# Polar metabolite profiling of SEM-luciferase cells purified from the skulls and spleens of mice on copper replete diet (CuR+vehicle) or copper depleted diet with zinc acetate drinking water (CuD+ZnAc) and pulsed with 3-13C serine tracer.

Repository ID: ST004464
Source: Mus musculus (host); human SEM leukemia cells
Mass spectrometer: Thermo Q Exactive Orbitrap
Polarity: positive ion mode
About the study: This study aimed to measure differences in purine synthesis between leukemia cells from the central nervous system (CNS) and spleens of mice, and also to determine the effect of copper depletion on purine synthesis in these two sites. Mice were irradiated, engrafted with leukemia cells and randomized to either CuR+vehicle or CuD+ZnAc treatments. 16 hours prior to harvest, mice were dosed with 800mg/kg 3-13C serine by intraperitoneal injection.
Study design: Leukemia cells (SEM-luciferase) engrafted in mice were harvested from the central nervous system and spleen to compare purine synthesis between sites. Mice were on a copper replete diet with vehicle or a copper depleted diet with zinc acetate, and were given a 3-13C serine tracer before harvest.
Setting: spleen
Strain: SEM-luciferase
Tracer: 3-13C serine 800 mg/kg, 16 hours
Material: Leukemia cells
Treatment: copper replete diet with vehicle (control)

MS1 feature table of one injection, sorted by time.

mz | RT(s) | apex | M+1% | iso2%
184.129 | 862 | 2.9e5 | - | -
197.100 | 862 | 2.1e5 | - | -
207.107 | 862 | 1.7e5 | - | -
122.084 | 862 | 1.2e5 | - | -
187.131 | 862 | 1.0e5 | - | -
709.613 | 862 | 7.2e4 | - | -
237.159 | 862 | 7.2e4 | - | -
440.918 | 862 | 7.2e4 | - | -
70.065 | 863 | 1.3e5 | - | -
184.123 | 864 | 7.7e5 | - | -
429.363 | 865 | 7.8e4 | - | -
138.105 | 868 | 1.8e5 | - | -
119.085 | 871 | 2.0e5 | - | -
621.536 | 875 | 7.8e4 | - | -
621.285 | 876 | 7.7e4 | - | -
189.134 | 884 | 7.1e5 | 9 | -
714.610 | 895 | 8.7e4 | - | -
164.929 | 895 | 7.7e4 | - | -
118.082 | 896 | 8.1e4 | - | -
617.915 | 897 | 9.1e4 | - | -
621.536 | 898 | 1.0e5 | - | -
828.058 | 901 | 7.7e4 | - | -
119.085 | 903 | 2.1e5 | - | -
169.133 | 909 | 7.3e4 | - | -
475.941 | 915 | 8.5e4 | - | -
456.912 | 917 | 3.0e5 | - | -
434.931 | 917 | 1.2e5 | - | -
497.922 | 918 | 8.2e4 | - | -
119.085 | 920 | 2.0e5 | - | -
828.392 | 920 | 8.7e4 | - | -
429.976 | 921 | 2.3e5 | - | -
118.090 | 925 | 9.7e4 | - | -
119.085 | 928 | 2.1e5 | - | -
353.308 | 928 | 1.0e5 | - | -
260.178 | 934 | 8.3e4 | - | -
714.693 | 935 | 1.1e5 | - | -
828.393 | 936 | 8.7e4 | - | -
115.086 | 938 | 7.2e4 | - | -
119.085 | 940 | 2.1e5 | - | -
118.082 | 943 | 7.2e4 | - | -
415.367 | 945 | 1.1e5 | - | -
180.174 | 945 | 7.2e4 | - | -
432.362 | 947 | 1.2e5 | - | -
828.058 | 948 | 1.3e5 | - | -
350.289 | 948 | 8.0e4 | - | -
225.193 | 948 | 7.7e4 | - | -
337.315 | 949 | 8.2e4 | - | -
461.181 | 949 | 7.9e4 | - | -
183.039 | 949 | 7.9e4 | - | -
621.285 | 951 | 1.0e5 | - | -
356.263 | 955 | 8.1e4 | - | -
310.299 | 955 | 7.8e4 | - | -
710.045 | 956 | 2.6e5 | - | -
798.967 | 956 | 1.9e5 | - | -
238.085 | 957 | 8.8e4 | - | -
256.221 | 958 | 1.2e5 | - | -
370.313 | 958 | 9.3e4 | - | -
118.082 | 960 | 9.6e4 | - | -
709.616 | 960 | 9.2e4 | - | -
827.892 | 960 | 7.6e4 | - | -
244.018 | 960 | 7.5e4 | - | -
431.359 | 961 | 4.4e5 | - | -
247.082 | 961 | 1.3e5 | - | -
366.281 | 961 | 8.1e4 | - | -
167.106 | 961 | 7.2e4 | - | -
399.373 | 962 | 1.1e5 | - | -
238.103 | 962 | 8.3e4 | - | -
324.276 | 962 | 7.6e4 | - | -
284.212 | 962 | 7.6e4 | - | -
464.345 | 964 | 7.6e4 | - | -
301.273 | 964 | 7.4e4 | - | -
297.231 | 964 | 7.2e4 | - | -
119.085 | 967 | 2.5e5 | - | -
710.331 | 967 | 1.2e5 | - | -
168.101 | 967 | 8.9e4 | - | -
152.106 | 967 | 7.6e4 | - | -
827.893 | 968 | 8.9e4 | 114 | -
710.475 | 969 | 1.0e5 | - | -
229.175 | 969 | 7.5e4 | - | -
621.160 | 970 | 8.3e4 | - | -
614.450 | 970 | 8.0e4 | - | -
284.187 | 973 | 1.1e5 | - | -
226.141 | 973 | 7.7e4 | - | -
316.271 | 974 | 9.2e4 | - | -
283.181 | 974 | 8.1e4 | - | -
142.158 | 974 | 7.5e4 | - | -
217.188 | 976 | 9.3e4 | - | -
274.249 | 976 | 8.4e4 | - | -
710.188 | 977 | 1.7e5 | - | -
621.285 | 977 | 1.0e5 | - | -
208.131 | 977 | 7.4e4 | - | -
324.203 | 978 | 3.2e5 | 24 | -
383.380 | 978 | 2.2e5 | - | -
436.317 | 978 | 1.9e5 | - | -
339.248 | 978 | 1.6e5 | - | -
330.250 | 978 | 1.3e5 | - | -
137.096 | 978 | 8.4e4 | - | -
184.096 | 978 | 7.4e4 | - | -
254.205 | 978 | 7.3e4 | - | -
709.759 | 980 | 1.6e5 | - | -
137.070 | 980 | 8.2e4 | - | -
169.085 | 980 | 7.1e4 | - | -
273.246 | 981 | 4.4e5 | - | -
289.239 | 981 | 2.4e5 | - | -
296.034 | 981 | 2.3e5 | - | -
127.072 | 981 | 8.9e4 | - | -
258.199 | 981 | 7.4e4 | - | -
397.357 | 981 | 7.3e4 | - | -
247.160 | 981 | 7.1e4 | - | -
202.143 | 982 | 7.5e4 | - | -
828.225 | 983 | 1.4e5 | - | -
258.103 | 984 | 1.3e5 | - | -
375.918 | 984 | 7.6e4 | - | -
228.119 | 986 | 9.8e4 | - | -
340.196 | 987 | 1.1e5 | - | -
424.341 | 987 | 7.2e4 | - | -
176.102 | 989 | 2.5e5 | - | -
182.117 | 989 | 7.9e4 | - | -
146.092 | 990 | 7.1e4 | - | -
828.393 | 991 | 8.9e4 | - | -
280.181 | 993 | 7.4e4 | - | -
351.921 | 994 | 7.2e4 | - | -
119.085 | 1001 | 2.5e5 | - | -
119.085 | 1010 | 2.2e5 | - | -
476.278 | 1013 | 7.2e4 | - | -
119.085 | 1020 | 2.3e5 | - | -
179.035 | 1020 | 1.1e5 | - | -
118.082 | 1030 | 8.8e4 | - | -
